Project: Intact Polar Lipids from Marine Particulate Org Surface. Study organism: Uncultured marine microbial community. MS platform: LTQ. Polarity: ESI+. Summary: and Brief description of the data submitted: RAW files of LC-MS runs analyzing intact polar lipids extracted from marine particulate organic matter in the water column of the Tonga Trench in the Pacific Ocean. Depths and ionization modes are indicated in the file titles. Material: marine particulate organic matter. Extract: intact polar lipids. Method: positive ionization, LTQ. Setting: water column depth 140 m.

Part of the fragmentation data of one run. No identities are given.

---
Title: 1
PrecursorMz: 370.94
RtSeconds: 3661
peaks:
  117.0014: 3
  195.0409: 25
  203.1840: 3
  237.0077: 2
  269.0169: 7
  287.0209: 2
  295.0128: 9
  310.9540: 23
  328.9892: 100
  353.0546: 17

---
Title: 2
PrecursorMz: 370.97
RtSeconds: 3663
peaks:
  133.0635: 46
  177.0539: 40
  194.9874: 29
  215.9494: 3
  221.2089: 8
  239.1576: 3
  264.9631: 16
  276.8745: 5
  283.1952: 27
  294.9315: 18
  309.2309: 5
  310.9453: 11
  327.1099: 9
  329.0536: 100
  350.8503: 3
  352.0421: 7
  353.1242: 21
  368.9340: 4

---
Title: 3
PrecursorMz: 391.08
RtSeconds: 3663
peaks:
  112.9950: 7
  148.9300: 100
  167.0172: 26
  279.0492: 38
  372.0125: 11

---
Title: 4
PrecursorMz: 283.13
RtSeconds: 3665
peaks:
  88.9527: 62
  132.9874: 100
  177.0185: 89
  195.0938: 21
  220.9711: 9
  239.1413: 17
  247.2103: 2
  264.3146: 2
  265.1941: 10

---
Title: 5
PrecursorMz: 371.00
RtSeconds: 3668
peaks:
  132.9819: 3
  177.1027: 3
  195.0170: 21
  237.0087: 3
  252.9619: 2
  268.8371: 4
  294.9905: 7
  310.9206: 18
  328.9752: 100
  353.0574: 14

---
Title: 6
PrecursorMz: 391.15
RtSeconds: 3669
peaks:
  113.0173: 7
  148.9409: 100
  166.9185: 25
  278.9795: 38
  371.9530: 10

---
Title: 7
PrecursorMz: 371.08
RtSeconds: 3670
peaks:
  116.9330: 4
  194.9906: 40
  202.9662: 3
  234.9542: 2
  237.0671: 2
  252.8450: 3
  268.9481: 9
  286.8970: 3
  294.9699: 11
  311.0007: 25
  328.9489: 100
  330.0002: 5
  353.0244: 25
  354.0608: 3

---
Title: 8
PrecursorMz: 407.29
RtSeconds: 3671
peaks:
  116.9856: 5
  194.9687: 100
  212.1487: 10
  213.1465: 9
  217.0544: 4
  229.1723: 5
  271.0665: 4
  275.8957: 4
  293.0297: 7
  336.3309: 9
  346.2998: 18
  347.0227: 50
  351.2214: 8
  360.7263: 19
  364.3266: 6
  365.0144: 7
  370.8483: 7
  378.9076: 5
  387.1227: 5
  388.4307: 14
  389.0887: 65
  390.1624: 12

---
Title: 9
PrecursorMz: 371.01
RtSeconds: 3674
peaks:
  133.0245: 19
  177.0722: 17
  194.9998: 20
  220.9878: 3
  237.0827: 3
  239.0683: 3
  264.9893: 5
  268.9010: 6
  277.0955: 2
  283.1522: 6
  294.8047: 2
  310.9408: 19
  327.1635: 6
  328.9567: 100
  343.1681: 4
  350.8993: 4
  352.1358: 4
  353.1156: 18
  368.7935: 2

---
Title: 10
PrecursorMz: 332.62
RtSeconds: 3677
peaks:
  138.0014: 4
  171.1281: 3
  194.9443: 7
  196.0822: 4
  214.1885: 2
  226.2101: 3
  240.3023: 39
  241.2809: 11
  255.0443: 4
  269.0999: 3
  271.2427: 10
  271.9062: 21
  272.9353: 68
  285.7901: 4
  287.0752: 6
  289.8010: 7
  290.7205: 7
  296.0933: 4
  296.9916: 9
  314.3649: 29
  315.0054: 100
  315.9838: 7

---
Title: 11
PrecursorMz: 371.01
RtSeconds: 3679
peaks:
  132.9474: 20
  177.0522: 18
  195.0128: 12
  220.9411: 4
  265.0524: 8
  268.9594: 2
  283.2072: 7
  294.9771: 3
  310.9819: 13
  327.1858: 4
  329.0146: 100
  353.1246: 18

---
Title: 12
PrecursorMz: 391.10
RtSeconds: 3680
peaks:
  113.0166: 6
  148.9669: 100
  166.9471: 26
  259.9084: 3
  260.7729: 9
  279.0256: 38
  371.9877: 13
